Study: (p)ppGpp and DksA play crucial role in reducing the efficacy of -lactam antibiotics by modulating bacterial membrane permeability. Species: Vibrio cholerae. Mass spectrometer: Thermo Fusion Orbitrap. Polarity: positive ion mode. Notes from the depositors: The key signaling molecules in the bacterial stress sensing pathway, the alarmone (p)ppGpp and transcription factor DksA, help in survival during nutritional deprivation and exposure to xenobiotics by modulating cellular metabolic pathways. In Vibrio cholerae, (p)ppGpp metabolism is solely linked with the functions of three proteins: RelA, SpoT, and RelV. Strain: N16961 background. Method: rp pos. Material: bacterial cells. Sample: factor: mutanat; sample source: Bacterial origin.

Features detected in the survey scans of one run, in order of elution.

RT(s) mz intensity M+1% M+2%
235 284.0992 1.8e6 11 -
235 247.1290 5.1e5 11 -
235 152.0568 3.3e5 - -
235 306.0809 2.8e5 10 -
235 137.0459 2.7e5 - -
235 269.0881 2.5e5 - -
235 291.0700 2.2e5 11 -
242 375.1147 1.7e5 - -
247 480.1284 8.9e4 19 -
249 403.1276 4.2e4 - -
254 263.0697 2.9e5 - -
254 464.0815 1.9e5 16 -
256 246.0973 4.5e4 - -
258 121.0860 4.8e4 - -
260 616.6518 5.4e4 - -
261 597.6783 5.4e5 46 -
261 608.6695 2.2e5 49 -
261 619.6606 1.0e5 - -
261 609.6574 3.7e4 - -
261 620.1624 3.6e4 - -
261 630.6517 3.6e4 - -
261 627.6431 3.1e4 47 -
263 276.1079 2.8e5 12 -
263 298.0898 2.0e5 - -
265 318.1660 6.3e4 - -
265 737.3201 4.3e4 - -
268 166.0864 1.3e6 11 -
268 120.0809 2.2e5 - -
272 501.1692 5.9e4 - -
275 367.6408 6.2e4 - -
275 808.3572 4.1e4 - -
275 404.6824 3.1e4 - -
279 525.1830 4.9e4 - -
283 162.9914 3.6e4 - -
286 261.1446 3.6e5 13 -
288 537.0993 3.1e4 40 -
290 354.0789 8.4e4 - -
291 255.0588 1.6e5 9 -
291 233.0768 5.7e4 9 -
291 215.0663 3.4e4 - -
295 220.1180 2.4e5 - -
295 242.0999 1.1e5 - -
297 209.0421 1.4e5 - -
297 169.0495 8.9e4 - -
300 243.1830 9.6e4 28 -
302 163.9767 9.7e4 - -
307 326.1098 2.4e6 13 -
307 348.0915 3.8e5 - -
307 152.0567 9.0e4 - -
311 719.3094 5.2e5 - -
311 311.0986 2.3e5 - -
311 333.0806 9.7e4 - -
314 229.1547 4.5e4 - -
316 730.2428 1.5e5 35 -
316 365.6251 1.0e5 37 -
329 205.0972 2.4e5 11 -
329 188.0706 7.2e4 - -
329 293.1910 5.2e4 35 -
332 298.0969 1.9e5 - -
332 549.0782 1.2e5 52 -
332 728.2270 5.1e4 32 -
332 227.1754 4.5e4 - -
332 261.1309 3.6e4 - -
332 239.1490 3.0e4 - -
334 167.0131 3.2e4 - -
341 174.0220 4.7e4 - -
341 237.0793 3.4e4 - -
345 396.5440 6.2e4 24 -
345 162.9914 3.7e4 - -
348 316.2119 4.3e4 - -
350 149.0026 1.2e5 - -
352 231.1704 7.1e4 - -
352 371.2169 7.0e4 58 -
357 162.9914 3.6e4 - -
361 125.0390 5.7e4 - -
362 207.0628 4.2e4 14 -
364 185.0808 4.9e4 11 -
366 346.1974 3.9e5 16 -
366 305.1571 4.4e4 - -
366 283.1752 3.4e4 - -
385 417.5494 7.8e4 28 -
389 162.9914 3.3e4 - -
394 344.2280 4.1e4 - -
394 327.2014 3.7e4 - -
394 162.9914 3.6e4 - -
396 349.1834 4.1e4 - -
405 414.8971 1.3e5 65 -
405 245.1860 6.2e4 - -
417 359.2290 3.8e4 - -
419 388.2542 4.5e4 - -
419 393.2096 4.0e4 - -
419 238.0993 4.0e4 - -
428 377.1456 1.0e5 - -
428 340.2595 4.3e4 - -
433 360.2130 3.5e5 16 -
435 443.7660 8.1e4 56 -
435 446.2609 5.9e4 - -
435 162.9914 3.9e4 - -
435 477.1464 3.3e4 - -
437 432.2804 6.1e4 - -
